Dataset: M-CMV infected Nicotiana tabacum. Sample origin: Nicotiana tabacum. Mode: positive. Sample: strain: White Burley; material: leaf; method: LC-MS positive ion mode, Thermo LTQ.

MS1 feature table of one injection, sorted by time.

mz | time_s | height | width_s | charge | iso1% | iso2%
627.6 | 115 | 9.7e4 | 2 | 1 | 32 | 9
166.0 | 116 | 6.5e6 | 2 | 1 | 10 | 1
331.0 | 116 | 3.7e5 | 2 | 1 | 18 | 5
188.0 | 116 | 7.8e4 | 2 | - | - | -
100.0 | 117 | 7.3e4 | 2 | - | - | -
219.2 | 119 | 8.1e4 | 2 | - | - | -
122.0 | 120 | 1.1e7 | 2 | 1 | 9 | 1
243.0 | 120 | 2.4e5 | 2 | 1 | 20 | -
194.9 | 120 | 1.7e5 | 2 | - | - | -
400.1 | 120 | 1.0e5 | 2 | 1 | 22 | 7
348.2 | 121 | 1.0e5 | 2 | 1 | 18 | -
212.1 | 122 | 1.2e5 | 2 | - | - | -
203.1 | 123 | 8.2e4 | 2 | - | - | -
184.1 | 123 | 1.1e5 | 2 | - | - | -
316.3 | 124 | 1.2e5 | 1 | 1 | 18 | -
220.1 | 126 | 6.8e5 | 2 | 1 | 11 | 3
242.2 | 126 | 8.6e4 | 2 | 1 | 18 | -
234.1 | 126 | 7.1e4 | 2 | - | - | -
96.0 | 127 | 6.5e5 | 3 | - | - | -
250.2 | 128 | 2.5e5 | 2 | 1 | 20 | -
252.0 | 129 | 1.3e5 | 2 | - | - | -
229.0 | 129 | 8.3e4 | 2 | - | - | -
448.4 | 129 | 2.6e5 | 2 | 1 | 25 | 4
391.3 | 131 | 1.1e5 | 3 | 1 | 29 | -
280.1 | 132 | 1.1e5 | 6 | 1 | 18 | -
319.2 | 133 | 3.8e5 | 2 | 1 | 17 | 3
95.6 | 134 | 2.0e5 | 6 | - | - | -
298.1 | 134 | 1.1e5 | 2 | 1 | 17 | -
306.2 | 134 | 1.1e5 | 2 | - | - | -
161.0 | 135 | 2.4e5 | 2 | 1 | 15 | -
210.2 | 135 | 1.0e7 | 2 | 1 | 12 | 2
419.1 | 135 | 1.9e6 | 2 | 1 | 24 | 4
488.0 | 135 | 7.5e4 | 2 | 1 | 32 | 12
417.6 | 135 | 7.1e4 | 3 | - | - | -
209.3 | 136 | 1.5e6 | 1 | - | - | -
232.1 | 136 | 8.5e4 | 2 | - | - | -
205.1 | 137 | 6.4e5 | 2 | 1 | 18 | -
316.3 | 138 | 3.6e5 | 2 | 1 | 20 | 5
256.1 | 138 | 1.2e5 | 2 | 1 | 12 | -
95.4 | 139 | 1.3e5 | 4 | - | - | -
194.0 | 141 | 1.5e5 | 2 | - | - | -
295.2 | 141 | 9.1e4 | 2 | - | - | -
102.0 | 142 | 1.1e5 | 38 | - | - | -
130.1 | 142 | 7.6e5 | 2 | 1 | 11 | -
318.1 | 142 | 1.8e5 | 2 | 1 | 12 | 5
231.2 | 144 | 5.7e5 | 2 | 1 | 14 | 3
152.0 | 144 | 8.3e4 | 2 | - | - | -
190.1 | 144 | 9.0e4 | 2 | - | - | -
95.6 | 145 | 2.4e5 | 8 | - | - | -
174.1 | 146 | 1.3e5 | 2 | 1 | 20 | -
295.0 | 148 | 7.7e4 | 5 | - | - | -
372.0 | 148 | 8.1e4 | 2 | 1 | 23 | -
114.0 | 152 | 7.0e5 | 2 | 1 | 9 | -
227.1 | 152 | 1.0e5 | 2 | 1 | 21 | -
300.2 | 152 | 1.2e5 | 2 | 1 | 28 | -
181.1 | 153 | 1.6e5 | 2 | - | - | -
197.1 | 157 | 1.3e6 | 2 | - | - | -
198.1 | 157 | 4.0e5 | 2 | 1 | 18 | -
195.9 | 157 | 1.4e5 | 18 | - | - | -
213.9 | 157 | 1.1e5 | 2 | - | - | -
404.0 | 157 | 2.8e5 | 2 | 1 | 19 | -
409.3 | 157 | 7.3e4 | 2 | 1 | 18 | 7
284.0 | 158 | 9.3e4 | 2 | 1 | 24 | 28
187.0 | 158 | 7.2e5 | 2 | 1 | 13 | -
360.1 | 158 | 1.9e5 | 2 | 1 | 26 | 7
192.1 | 158 | 1.0e5 | 2 | 1 | 17 | -
169.1 | 159 | 3.7e6 | 2 | - | - | -
186.0 | 159 | 2.4e6 | 2 | - | - | -
170.1 | 159 | 9.0e5 | 2 | 1 | 13 | -
191.1 | 159 | 3.9e5 | 2 | - | - | -
359.1 | 159 | 3.8e5 | 2 | - | - | -
358.3 | 159 | 1.2e5 | 1 | - | - | -
336.9 | 159 | 9.4e4 | 1 | - | - | -
168.2 | 159 | 4.5e5 | 2 | - | - | -
353.1 | 159 | 2.2e5 | 2 | 1 | 30 | 8
375.1 | 159 | 2.0e5 | 2 | 1 | 35 | 10
324.2 | 159 | 1.1e5 | 2 | 1 | 17 | -
374.3 | 159 | 9.7e4 | 3 | - | - | -
352.2 | 159 | 9.3e4 | 2 | - | - | -
329.3 | 159 | 7.2e4 | 2 | 1 | 19 | -
185.1 | 160 | 8.8e6 | 2 | - | - | -
368.9 | 160 | 3.7e6 | 2 | 1 | 20 | 4
201.9 | 160 | 2.7e6 | 2 | 1 | 12 | -
391.1 | 160 | 9.7e5 | 2 | 1 | 19 | 3
385.9 | 160 | 3.6e5 | 1 | 1 | 16 | 7
384.7 | 160 | 1.6e5 | 2 | - | - | -
606.1 | 160 | 7.9e4 | 2 | - | - | -
82.8 | 160 | 7.5e4 | 2 | - | - | -
368.0 | 160 | 8.1e5 | 2 | - | - | -
184.3 | 160 | 6.6e5 | 2 | - | - | -
207.1 | 160 | 6.0e5 | 2 | 1 | 11 | -
623.0 | 160 | 2.5e5 | 4 | 1 | 22 | -
390.3 | 160 | 2.2e5 | 2 | - | - | -
385.3 | 160 | 1.1e5 | 2 | - | - | -
200.8 | 161 | 1.7e5 | 2 | - | - | -
291.3 | 161 | 7.7e4 | 2 | - | - | -
344.2 | 164 | 9.9e4 | 2 | 1 | 20 | 14
347.3 | 164 | 9.0e4 | 2 | - | - | -
95.4 | 165 | 1.6e5 | 4 | - | - | -
163.1 | 165 | 4.8e5 | 32 | - | - | -
